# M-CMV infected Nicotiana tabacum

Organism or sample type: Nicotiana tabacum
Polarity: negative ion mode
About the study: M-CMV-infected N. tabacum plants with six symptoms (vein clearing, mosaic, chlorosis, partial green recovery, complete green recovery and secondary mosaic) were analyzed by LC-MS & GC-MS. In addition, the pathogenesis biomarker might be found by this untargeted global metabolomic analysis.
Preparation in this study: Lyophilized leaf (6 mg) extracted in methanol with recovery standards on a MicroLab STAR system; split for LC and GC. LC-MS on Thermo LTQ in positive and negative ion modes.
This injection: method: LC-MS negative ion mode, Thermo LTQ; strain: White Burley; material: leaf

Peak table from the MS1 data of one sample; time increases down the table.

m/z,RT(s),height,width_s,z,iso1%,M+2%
729.3,346,1.1e4,2,-,-,-
731.7,346,8.5e3,13,-,-,-
615.3,346,6.5e3,2,-,-,-
93.0,347,2.2e4,173,-,-,-
723.6,347,7.7e3,7,-,-,-
821.7,347,6.1e3,10,-,-,-
789.7,348,1.7e4,14,-,-,-
350.6,348,9.9e3,2,-,-,-
994.5,348,5.7e3,3,-,-,-
277.4,348,1.7e4,2,1,14,-
721.7,348,1.3e4,10,-,-,-
679.4,348,1.3e4,2,1,24,-
515.3,348,8.6e3,2,1,29,-
632.8,348,6.6e3,11,-,-,-
445.5,349,8.7e4,47,1,36,-
923.7,349,3.2e4,5,-,-,-
653.6,349,1.4e4,2,1,26,-
309.5,349,1.0e4,2,1,32,-
394.6,349,9.3e3,4,-,-,-
772.7,349,7.6e3,3,-,-,-
788.9,349,7.1e3,7,-,-,-
395.6,349,6.3e3,4,-,-,-
666.9,349,5.5e3,14,-,-,-
345.5,349,4.1e5,49,-,-,-
659.5,349,7.5e4,2,-,-,-
227.3,349,4.7e4,2,1,15,-
759.7,349,3.4e4,48,1,60,-
301.0,349,2.4e4,2,-,-,-
90.9,349,2.3e4,6,-,-,-
135.0,349,2.0e4,4,1,10,-
843.7,349,1.7e4,6,1,48,23
718.7,349,1.6e4,46,-,-,-
778.7,349,5.3e3,5,-,-,-
403.5,350,3.7e4,47,1,37,-
712.7,350,2.0e4,8,1,46,16
517.6,350,1.7e4,28,1,51,-
658.7,350,1.5e4,3,-,-,-
645.2,350,6.7e3,3,-,-,-
429.1,350,2.3e4,4,1,34,-
807.8,350,5.7e3,9,-,-,-
311.5,350,2.1e4,5,1,30,-
560.7,350,1.5e4,27,-,-,-
671.6,350,8.5e3,7,1,42,-
779.7,350,8.1e3,6,1,65,-
751.4,350,6.6e3,10,-,-,-
346.4,351,1.0e5,50,-,-,-
599.5,351,2.2e4,2,1,37,11
385.1,351,1.7e4,4,-,-,-
400.4,351,6.6e3,5,-,-,-
808.7,351,6.5e3,8,1,42,-
401.0,351,2.2e4,4,1,22,-
357.2,351,1.5e4,4,-,-,-
790.7,351,1.1e4,47,-,-,-
745.3,353,3.7e5,5,1,46,12
513.3,353,3.8e4,5,1,31,-
695.6,353,1.9e4,7,1,56,19
765.6,353,9.0e3,8,1,70,-
485.4,353,6.9e3,5,1,22,-
429.5,353,6.6e3,2,-,-,-
744.7,354,5.8e4,5,-,-,-
665.7,354,6.2e3,5,-,-,-
943.3,354,5.5e3,7,-,-,-
773.6,354,9.4e3,23,-,-,-
909.4,354,7.2e3,5,1,56,-
777.6,355,6.8e3,16,-,-,-
297.4,355,6.6e3,3,1,29,-
743.6,355,5.7e4,5,-,-,-
570.2,355,2.0e4,2,1,29,-
556.2,355,1.1e4,2,1,33,-
873.1,355,9.2e3,5,-,-,-
480.4,356,1.1e5,2,1,36,6
396.8,356,4.1e4,2,1,24,-
353.0,356,3.3e4,2,1,19,-
279.4,356,3.3e4,2,1,17,-
541.5,356,1.0e4,1,-,-,-
542.3,356,6.8e3,2,-,-,-
719.7,357,1.7e4,9,1,40,-
917.5,358,6.5e3,12,1,56,-
599.4,358,1.7e5,2,1,41,9
581.5,359,7.7e3,2,1,41,21
405.5,359,7.5e3,40,-,-,-
613.4,359,6.4e3,2,1,46,17
693.5,360,1.9e4,4,1,51,-
352.6,360,1.0e4,4,-,-,-
358.7,360,5.3e3,2,-,-,-
741.6,360,1.1e5,4,1,40,-
396.9,360,3.1e4,2,1,23,7
279.3,360,2.9e4,2,1,18,-
353.1,360,2.5e4,2,1,21,7
748.4,360,1.7e4,7,-,-,-
371.4,361,6.3e3,2,-,-,-
659.1,361,5.7e3,4,-,-,-
659.8,361,2.3e4,22,-,-,-
955.4,361,1.2e4,4,1,64,-
795.7,361,9.9e3,8,-,-,-
793.7,362,6.3e4,6,-,-,-
907.4,362,2.8e4,4,1,51,-
350.7,362,9.8e3,2,1,29,-
819.7,362,1.9e4,7,1,35,-
794.7,364,2.8e4,7,-,-,-
393.4,364,2.2e4,2,1,38,-
860.7,364,5.3e3,4,-,-,-
815.7,365,6.0e5,6,1,45,23
559.7,365,2.9e4,28,-,-,-
561.7,365,7.9e3,13,-,-,-
669.5,365,5.4e3,6,1,48,-
423.5,365,5.8e3,8,1,36,-
620.7,365,5.6e3,15,-,-,-
834.7,365,5.0e4,2,-,-,-
311.4,365,4.6e4,2,1,15,4
312.4,365,9.0e3,4,1,18,-
911.4,366,5.6e3,8,1,64,-
667.6,366,5.5e3,7,1,61,-
923.0,367,1.2e4,10,-,-,-
255.3,368,9.4e4,3,-,-,-
135.0,368,2.3e4,3,-,-,-
373.0,368,9.9e4,3,-,-,-
329.1,368,5.1e4,3,1,16,-
328.5,368,1.0e4,2,-,-,-
185.1,369,1.7e4,82,-,-,-
173.0,369,1.7e4,58,-,-,-
254.6,369,6.3e3,2,-,-,-
183.2,369,5.9e3,62,-,-,-
887.2,371,2.4e4,19,-,-,-
847.4,371,1.1e4,9,1,47,-
779.6,371,1.1e4,6,1,48,23
280.4,371,8.5e3,3,-,-,-
873.6,372,3.2e4,18,1,58,-
659.2,373,1.1e5,2,-,-,-
887.0,373,2.8e4,5,1,65,17
861.2,373,1.6e4,10,-,-,-
643.2,373,6.0e3,2,-,-,-
373.0,373,6.5e5,2,1,19,4
329.0,373,4.8e5,2,1,21,-
135.0,373,2.0e5,2,1,5,2
923.6,373,3.5e4,13,1,65,-
841.6,373,2.4e4,3,1,46,29
874.5,373,2.1e4,3,-,-,-
847.2,373,1.3e4,5,-,-,-
658.2,373,1.0e4,4,-,-,-
714.6,373,9.9e3,6,1,55,28
390.2,373,5.8e3,2,-,-,-
255.4,374,8.1e5,2,1,19,2
90.9,374,2.3e5,2,1,5,-
372.2,374,1.7e5,4,-,-,-
660.5,374,8.9e4,3,-,-,-
745.5,374,2.0e4,3,1,50,-
777.6,374,8.1e3,3,-,-,-
674.9,374,7.9e3,3,-,-,-
167.1,374,6.8e3,4,-,-,-
371.3,374,2.3e4,3,-,-,-
935.4,374,9.0e3,6,1,66,-
712.6,374,6.0e3,5,-,-,-
913.4,374,4.4e4,4,1,63,24
912.8,374,9.5e3,4,-,-,-
709.6,374,6.3e3,3,1,54,-
765.7,374,5.6e3,4,1,64,-
872.8,375,7.3e3,5,-,-,-
355.4,375,6.6e3,3,-,-,-
144.9,378,2.8e4,14,-,-,-
